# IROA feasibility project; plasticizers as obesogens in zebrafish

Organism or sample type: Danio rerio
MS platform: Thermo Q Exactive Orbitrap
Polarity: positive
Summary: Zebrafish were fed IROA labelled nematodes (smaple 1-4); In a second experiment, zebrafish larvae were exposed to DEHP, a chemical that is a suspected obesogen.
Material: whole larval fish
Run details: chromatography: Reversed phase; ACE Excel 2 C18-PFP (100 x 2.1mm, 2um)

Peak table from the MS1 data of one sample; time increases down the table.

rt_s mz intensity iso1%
531 197.115 6.7e4 -
531 230.139 3.8e4 -
532 285.130 1.4e5 15
532 175.133 4.4e4 -
532 251.125 1.2e5 13
532 211.133 7.1e4 20
532 73.532 5.9e4 -
532 162.008 4.8e4 -
532 246.169 4.0e4 -
533 202.144 4.6e4 -
533 336.201 4.5e4 -
533 89.507 1.9e5 -
533 218.984 4.7e4 -
534 245.137 1.3e5 17
534 99.014 8.7e4 -
534 295.114 4.2e4 -
534 171.565 4.9e4 -
534 345.152 7.5e4 15
535 297.130 4.5e4 -
535 182.190 4.9e4 -
535 341.157 1.5e5 17
535 179.063 1.0e5 10
535 269.135 7.1e4 -
535 293.135 5.0e4 -
535 77.999 4.9e4 -
536 287.089 5.9e4 -
536 262.165 4.7e4 -
536 294.190 4.3e4 -
536 234.133 1.0e5 10
536 90.548 8.7e4 -
536 266.159 6.0e4 -
536 201.096 4.1e4 -
536 83.517 7.3e4 -
536 363.237 4.8e4 22
536 167.085 4.7e4 -
537 253.177 1.2e5 13
537 195.174 5.9e4 -
537 177.164 5.0e4 -
537 213.184 4.1e4 -
537 227.128 4.2e4 -
538 102.006 8.7e4 -
538 326.253 4.2e4 -
538 280.174 4.2e4 -
538 89.507 1.9e5 -
538 309.226 1.5e5 20
538 331.208 1.3e5 18
538 365.119 8.0e4 25
538 343.172 5.2e4 17
538 73.532 7.1e4 -
538 102.063 6.1e4 -
539 285.130 1.9e5 14
539 153.054 1.7e5 10
539 111.522 7.2e4 -
539 265.104 5.3e4 -
540 129.127 1.1e5 11
540 111.117 3.8e4 -
541 327.177 4.0e4 -
541 201.096 4.0e4 -
541 99.014 8.2e4 -
541 363.236 6.3e4 -
541 225.111 5.6e4 -
541 345.227 9.4e4 22
541 221.609 8.8e4 29
542 89.507 2.0e5 -
542 90.505 8.7e4 -
542 207.158 3.0e5 14
542 229.141 1.7e5 12
542 224.185 1.3e5 13
542 387.198 3.8e4 -
542 77.999 5.3e4 -
543 83.517 6.4e4 -
543 90.521 9.3e4 -
543 102.008 8.5e4 -
544 90.550 6.6e4 -
544 91.024 1.8e5 -
544 380.265 5.6e4 -
544 171.006 4.4e4 -
545 218.138 1.0e5 -
545 83.517 7.8e4 -
545 343.172 6.0e4 17
545 177.127 5.7e4 17
545 223.093 4.6e4 -
545 201.112 7.7e4 -
545 83.037 6.2e4 -
545 82.019 3.7e4 -
546 99.014 8.2e4 -
546 183.102 1.3e5 12
546 239.088 4.5e4 -
546 90.550 7.4e4 -
546 89.507 2.0e5 -
546 363.236 5.5e4 -
546 70.514 4.5e4 -
547 399.199 6.5e4 21
547 73.532 7.5e4 -
548 111.519 3.7e4 -
548 83.517 7.5e4 -
548 90.521 7.1e4 -
548 248.111 1.2e5 19
548 277.104 8.5e4 -
548 90.507 7.0e4 -
549 272.148 4.3e4 -
549 177.060 5.5e4 -
549 255.122 5.3e4 -
549 256.129 2.5e5 -
549 202.122 1.8e5 16
549 236.110 1.1e5 18
549 113.059 6.4e4 -
549 190.105 4.8e4 -
549 211.135 4.2e4 -
549 244.128 2.2e5 -
549 197.120 8.7e4 -
549 162.054 7.8e4 -
550 269.135 8.7e4 -
551 291.120 4.2e4 -
551 89.507 1.6e5 -
551 387.198 1.1e5 18
551 177.127 1.7e5 15
551 102.006 8.9e4 -
551 345.152 6.8e4 -
551 337.161 4.0e4 -
551 167.107 3.7e4 -
551 102.062 7.6e4 -
552 249.109 3.9e4 -
552 329.193 3.6e4 -
552 265.082 3.6e4 -
553 199.130 8.4e4 -
553 82.022 1.9e5 -
553 177.148 6.0e4 -
553 227.128 5.3e4 -
553 89.507 1.9e5 -
553 90.549 9.1e4 -
554 219.138 7.0e4 16
554 90.507 6.8e4 -
554 277.141 5.3e4 17
554 209.117 4.4e4 -
554 139.111 3.9e4 -
554 125.096 2.5e5 9
554 134.546 5.4e4 -
554 211.094 4.5e4 -
554 157.122 3.6e4 -
554 143.551 2.4e5 -
554 143.106 7.5e4 -
554 268.085 6.3e4 -
554 251.185 5.2e4 -
554 110.522 1.4e5 -
554 175.573 4.9e4 -
554 293.076 4.8e4 -
554 268.212 3.8e4 -
555 89.507 1.6e5 -
555 307.091 4.5e4 -
555 339.140 4.3e4 -
556 99.014 6.6e4 -
557 186.019 7.2e4 -
558 343.171 4.4e4 -
558 109.101 1.4e5 -
558 155.106 1.3e5 8
558 195.099 9.3e4 -
558 173.117 6.7e4 -
558 90.550 6.3e4 -
558 147.062 5.9e4 -
558 302.195 4.6e4 -
558 279.120 2.5e5 16
558 89.507 1.9e5 -
558 274.165 1.3e5 15
558 127.112 9.4e4 -
558 83.517 7.1e4 -
558 295.094 4.9e4 -
558 70.514 4.6e4 -
558 102.532 2.1e5 -
559 393.243 6.3e4 -
559 257.137 5.6e4 -
559 82.019 3.7e4 -
559 267.120 8.5e4 20
559 327.141 4.8e4 -
560 83.517 7.4e4 -
560 102.061 9.9e4 -
561 205.059 6.7e4 -
561 155.047 4.3e4 -
561 255.944 4.4e4 -
562 222.170 1.3e5 13
562 73.532 6.6e4 -
562 139.075 6.3e4 -
562 130.522 5.4e4 -
562 241.068 3.6e4 -
562 236.185 3.0e5 16
562 73.065 2.3e5 5
562 156.067 1.2e5 16
562 144.559 1.1e5 -
562 135.554 5.1e4 -
562 159.065 4.0e4 -
563 201.112 9.5e4 -
563 245.137 3.8e4 -
563 102.062 1.1e5 -
563 256.169 5.1e4 -
563 152.947 6.2e4 -
564 90.521 5.2e4 -
564 70.514 3.9e4 -
564 99.014 6.6e4 -
564 251.124 1.6e5 15
564 229.143 5.6e4 -
564 246.169 4.7e4 -
565 89.507 1.9e5 -
565 251.162 1.6e5 15
565 211.169 6.9e4 -
565 104.532 4.3e4 -
566 102.007 9.4e4 -
566 228.133 9.5e4 -
566 195.138 4.1e4 -
566 220.116 4.0e4 -
566 309.167 3.7e4 -
567 90.505 8.7e4 -
567 99.014 6.9e4 -
567 73.532 7.6e4 -
567 267.120 2.3e5 14
567 127.075 7.4e4 -
567 405.243 7.2e4 -
567 262.165 6.7e4 17
567 283.093 4.8e4 -
567 290.195 4.0e4 -
568 102.062 9.9e4 -
568 183.101 5.6e4 -
568 106.029 5.5e4 -
568 70.514 3.9e4 -
568 249.109 3.9e4 -
568 244.154 3.7e4 -
568 82.022 2.0e5 -
568 90.507 6.8e4 -
569 216.159 1.4e5 10
569 198.149 9.1e4 13
569 367.269 6.5e4 -
569 389.251 6.4e4 28
569 345.227 9.8e4 16
569 384.295 8.4e4 26
569 102.006 8.9e4 -
569 241.142 3.6e4 -
570 239.125 2.2e5 13
570 184.115 8.2e4 -
570 99.080 4.1e4 -
570 141.091 1.1e5 -
570 276.144 4.6e4 -
571 327.216 5.9e4 23
571 70.514 4.0e4 -
572 475.236 4.4e4 25
572 483.256 5.2e4 -
573 83.517 6.6e4 -
573 214.122 5.0e4 -
573 157.122 3.8e4 -
573 427.227 7.0e4 -
574 99.014 7.2e4 -
575 89.507 1.7e5 -
575 130.159 5.1e4 -
576 227.128 6.1e4 -
576 89.507 1.8e5 -
576 112.018 3.0e5 -
576 240.193 6.7e4 -
577 174.185 1.3e5 10
577 463.238 7.0e4 25
577 228.133 3.7e4 -
577 471.256 7.9e4 -
577 83.517 7.9e4 -
577 305.123 1.7e5 16
577 349.114 5.3e4 -
578 169.086 1.1e5 11
578 99.014 6.3e4 -
578 102.008 9.2e4 -
578 90.504 8.0e4 -
578 281.135 4.6e4 -
578 179.106 4.6e4 -
578 89.507 1.8e5 -
579 345.227 4.7e4 -
579 90.548 8.4e4 -
580 135.554 4.7e4 -
580 161.096 1.1e5 13
580 109.042 5.2e4 -
581 483.256 3.7e4 -
581 184.123 5.0e4 -
581 109.022 9.9e4 -
581 102.062 8.7e4 -
581 246.133 6.9e4 -
581 229.107 6.0e4 -
581 251.088 4.5e4 -
581 239.127 4.4e4 -
581 83.517 6.9e4 -
581 198.128 3.6e4 -
582 281.100 4.8e4 -
582 147.062 1.2e5 -
582 143.106 5.9e4 -
582 125.096 5.5e4 -
582 137.096 4.0e4 -
582 295.151 2.2e5 17
582 297.167 5.8e4 9
582 214.122 5.6e4 -
582 325.124 4.0e4 -
583 90.521 6.2e4 -
583 250.201 4.5e4 -
583 255.156 1.4e5 -
583 109.101 8.5e4 -
583 176.107 6.6e4 -
583 233.174 1.9e5 14
583 89.507 1.7e5 -
584 325.161 1.3e5 17
584 253.141 6.4e4 -
584 337.161 4.8e4 -
584 320.207 4.2e4 -
584 337.126 4.8e4 21
584 155.090 3.6e4 -
585 73.532 7.4e4 -
586 369.189 1.2e5 18
586 90.549 7.2e4 -
586 135.080 9.5e4 -
586 211.097 1.5e5 14
586 111.537 9.6e4 -
586 83.517 7.1e4 -
586 82.019 4.3e4 -
587 149.059 1.3e5 11
587 103.031 1.2e5 -
588 185.023 1.7e5 -
588 89.507 1.7e5 -
588 197.117 5.8e4 -
589 88.076 1.8e5 -
589 102.006 8.8e4 -
589 90.503 8.2e4 -
589 90.521 5.6e4 -
589 129.091 9.5e4 -
589 193.974 5.6e4 -
590 157.122 7.5e4 -
590 99.014 5.9e4 -
590 295.151 1.3e5 19
590 83.517 6.9e4 -
590 215.127 5.3e4 -
590 90.550 4.5e4 -
590 173.117 7.3e4 -
591 155.106 1.2e5 -
591 90.507 6.4e4 -
592 185.117 1.9e5 10
592 150.559 3.9e4 -
592 141.072 3.8e4 -
592 203.127 1.9e5 9
592 162.067 1.4e5 16
592 139.111 6.2e4 -
593 89.507 1.7e5 -
593 97.534 4.4e4 -
594 171.138 7.5e4 -
594 83.517 7.0e4 -
594 153.127 6.7e4 -
594 70.514 3.6e4 -
594 123.117 3.7e4 -
595 381.188 8.4e4 19
595 90.521 5.1e4 -
595 425.311 3.8e4 -
595 141.127 3.9e4 -
596 442.336 1.1e5 26
596 73.532 6.9e4 -
596 325.162 5.1e4 -
596 447.293 3.6e4 25
596 70.514 3.5e4 -
597 99.014 6.8e4 -
597 327.217 6.6e4 27
597 325.124 4.2e4 -
597 255.121 4.1e4 -
598 263.162 1.3e5 17
598 205.158 7.2e4 17
598 83.037 4.6e4 -
598 223.169 2.3e5 15
598 191.104 1.7e5 -
598 293.076 1.6e5 14
598 349.140 5.6e4 20
599 90.507 6.5e4 -
599 152.016 5.9e4 -
599 222.146 4.6e4 -
599 295.151 6.0e4 -
600 175.536 8.9e4 34
600 172.057 2.2e5 18
600 132.512 1.2e5 -
600 194.052 1.1e5 -
600 159.531 9.9e4 -
600 163.033 5.1e4 -
600 165.550 4.3e4 -
600 623.192 3.7e4 -
600 131.523 3.6e4 -
600 601.208 1.9e5 -
600 151.112 1.7e5 15
600 326.096 1.7e5 21
600 152.046 1.6e5 -
600 385.606 1.4e5 38
600 401.101 1.1e5 -
600 77.038 9.9e4 -
600 164.069 8.2e4 -
600 143.031 7.8e4 -
600 120.056 7.2e4 -
600 155.023 6.2e4 -
600 379.117 5.9e4 -
600 137.059 5.1e4 -
601 248.052 2.0e5 -
601 305.044 1.8e5 -
601 152.561 1.7e5 30
601 320.088 1.3e5 23
601 208.060 1.3e5 -
601 585.238 1.3e5 43
601 413.639 1.1e5 41
